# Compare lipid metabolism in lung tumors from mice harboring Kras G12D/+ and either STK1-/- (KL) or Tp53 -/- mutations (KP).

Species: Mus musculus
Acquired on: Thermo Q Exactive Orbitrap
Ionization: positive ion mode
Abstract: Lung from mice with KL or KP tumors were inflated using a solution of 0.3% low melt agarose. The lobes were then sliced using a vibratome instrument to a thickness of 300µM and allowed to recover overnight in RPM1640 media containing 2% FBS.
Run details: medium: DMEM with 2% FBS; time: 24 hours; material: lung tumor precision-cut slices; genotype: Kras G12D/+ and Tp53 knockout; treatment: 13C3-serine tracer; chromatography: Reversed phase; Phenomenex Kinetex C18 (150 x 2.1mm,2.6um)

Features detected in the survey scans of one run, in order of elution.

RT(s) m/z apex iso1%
905 905.799 6.8e6 66
905 916.836 1.8e6 -
905 920.850 1.2e6 -
905 664.660 1.0e6 54
905 854.699 8.8e5 57
905 868.729 4.3e6 -
905 1554.373 2.3e6 -
905 1531.389 1.4e6 -
905 1552.366 1.3e6 -
905 1480.357 1.0e6 124
905 813.637 8.1e5 -
905 1458.376 7.3e5 88
906 654.657 5.3e6 -
906 1448.303 1.0e6 -
906 602.623 1.0e6 -
906 882.753 7.4e5 -
906 796.720 6.6e5 -
906 742.634 6.3e5 50
906 908.809 5.4e6 -
906 770.649 1.3e6 -
906 1529.381 1.2e6 115
906 1326.277 9.2e5 -
907 614.623 4.9e6 58
907 915.833 2.8e6 -
907 688.600 2.4e6 44
907 1555.376 2.3e6 77
907 1482.364 6.9e5 -
907 1532.391 3.2e6 95
907 655.660 9.6e5 -
907 1447.300 9.0e5 -
907 908.709 7.6e5 69
907 1478.351 7.1e5 70
908 709.692 2.5e6 49
908 922.856 1.1e6 -
908 1553.369 9.5e5 -
908 608.634 2.2e6 44
908 1551.363 1.2e6 -
908 626.513 6.4e5 -
909 771.653 7.3e5 -
909 1449.308 6.5e5 -
909 1477.347 6.3e5 -
910 797.662 2.5e6 51
910 919.846 1.9e6 -
910 1491.006 1.4e6 125
910 942.805 8.3e5 -
910 843.824 6.5e5 -
910 910.817 5.8e6 -
910 918.843 1.5e6 -
910 1348.279 1.3e6 96
910 623.503 1.1e6 54
910 972.713 7.8e5 -
911 556.529 6.4e6 35
911 913.826 4.5e6 -
911 1326.299 2.3e6 111
911 754.691 1.7e6 -
911 856.714 8.2e5 -
912 1474.979 1.1e6 39
912 1558.405 7.1e5 96
912 714.616 6.6e5 -
912 640.639 1.1e6 54
912 1580.389 7.5e5 -
913 1469.013 7.0e6 -
913 698.641 4.3e6 46
913 832.669 3.5e6 -
913 873.749 9.1e5 -
913 735.708 7.7e5 -
913 583.566 4.0e6 43
913 565.555 3.7e6 -
913 718.634 1.7e6 -
914 842.743 4.6e6 -
914 520.508 1.1e6 32
914 755.694 8.4e5 -
914 681.694 7.8e5 -
914 1470.016 2.6e6 24
914 1452.989 1.8e6 31
915 844.750 3.0e6 48
915 566.558 1.3e6 -
915 833.672 1.0e6 -
915 719.637 9.0e5 45
915 1471.962 3.4e6 101
915 554.513 1.9e6 39
915 1350.372 1.8e6 -
915 1011.913 1.1e6 -
915 971.709 9.8e5 -
915 852.645 9.3e5 54
915 865.730 7.3e5 -
915 884.710 7.0e5 -
916 1352.372 2.4e6 77
916 864.726 6.5e5 -
916 634.650 3.8e6 63
916 659.597 6.4e5 53
918 1351.373 2.3e6 -
918 549.487 1.8e6 -
918 920.311 8.3e5 78
918 873.694 7.6e5 66
918 716.634 3.7e6 -
918 828.713 1.9e6 -
918 843.686 1.0e6 -
918 694.597 8.3e5 -
918 856.679 7.2e5 75
918 867.784 6.5e5 -
920 717.637 1.9e6 -
920 796.666 1.1e6 -
920 871.750 1.0e6 -
921 827.710 3.1e6 -
921 854.744 1.8e6 54
921 1416.990 1.5e6 90
921 1040.770 1.4e6 76
921 880.776 1.2e6 72
921 1399.964 1.1e6 95
921 647.558 1.1e6 43
922 647.458 1.8e6 45
922 935.789 1.3e6 -
922 876.726 8.9e5 -
922 836.733 8.7e5 51
922 875.720 8.1e5 -
923 1010.911 1.5e6 -
923 894.694 9.4e5 64
923 934.786 1.8e6 -
923 782.462 1.3e6 -
923 937.668 1.1e6 66
923 603.535 8.7e5 -
923 863.653 8.1e5 -
924 921.693 3.6e6 67
924 984.881 1.3e6 -
924 567.562 1.2e6 -
924 884.771 7.2e5 56
924 654.619 7.1e5 -
924 903.741 2.9e6 -
924 907.755 1.8e6 -
925 781.459 3.5e6 -
925 905.778 1.5e6 -
925 957.770 6.7e5 -
925 960.868 6.7e5 -
925 656.582 3.2e6 48
925 624.592 8.1e5 -
926 605.548 2.4e6 45
926 674.608 7.3e5 -
926 985.880 7.5e5 -
927 931.806 7.1e5 -
927 702.675 2.1e6 59
927 871.678 1.4e6 -
927 919.716 8.2e5 -
927 1022.817 7.2e5 -
928 904.775 2.3e6 -
928 684.665 1.2e6 52
928 956.766 9.3e5 -
928 908.758 8.2e5 -
929 858.718 1.0e6 64
929 952.776 3.0e6 70
929 981.864 2.9e6 -
929 947.709 2.9e6 73
929 668.618 1.4e6 41
929 963.683 9.8e5 73
930 674.642 3.3e6 -
930 1475.995 1.8e6 78
930 676.624 1.5e6 59
930 625.519 1.1e6 51
930 540.503 7.7e5 -
930 1497.977 7.4e5 111
930 813.765 6.5e5 -
930 676.648 2.9e6 30
930 636.655 2.3e6 36
930 1493.021 1.9e6 96
931 633.581 9.4e5 45
932 675.645 2.8e6 -
932 1306.320 1.1e6 73
932 1305.316 7.6e5 -
932 696.686 5.5e6 49
932 846.751 4.8e6 73
932 787.745 4.6e6 -
932 1425.980 4.3e6 -
932 1427.986 1.7e6 35
932 790.694 1.2e6 -
932 954.782 8.5e5 -
932 880.679 7.6e5 -
933 947.730 1.3e6 -
934 845.749 5.1e6 -
934 983.881 2.1e6 -
934 788.748 8.8e5 -
934 660.665 6.9e5 -
934 1443.006 5.4e6 86
934 980.863 3.7e6 -
934 1426.983 3.6e6 -
934 978.848 2.7e6 68
934 699.677 2.6e6 52
934 573.487 2.1e6 44
934 1447.962 2.1e6 97
934 610.584 9.2e5 -
934 810.754 6.7e5 -
934 982.860 6.5e5 -
934 791.697 6.4e5 -
935 957.858 3.9e6 54
935 946.725 2.7e6 -
935 784.732 1.3e6 -
935 1007.875 1.1e6 -
935 1446.016 9.6e5 -
935 847.678 2.7e6 54
935 934.822 1.8e6 -
935 1005.867 1.2e6 -
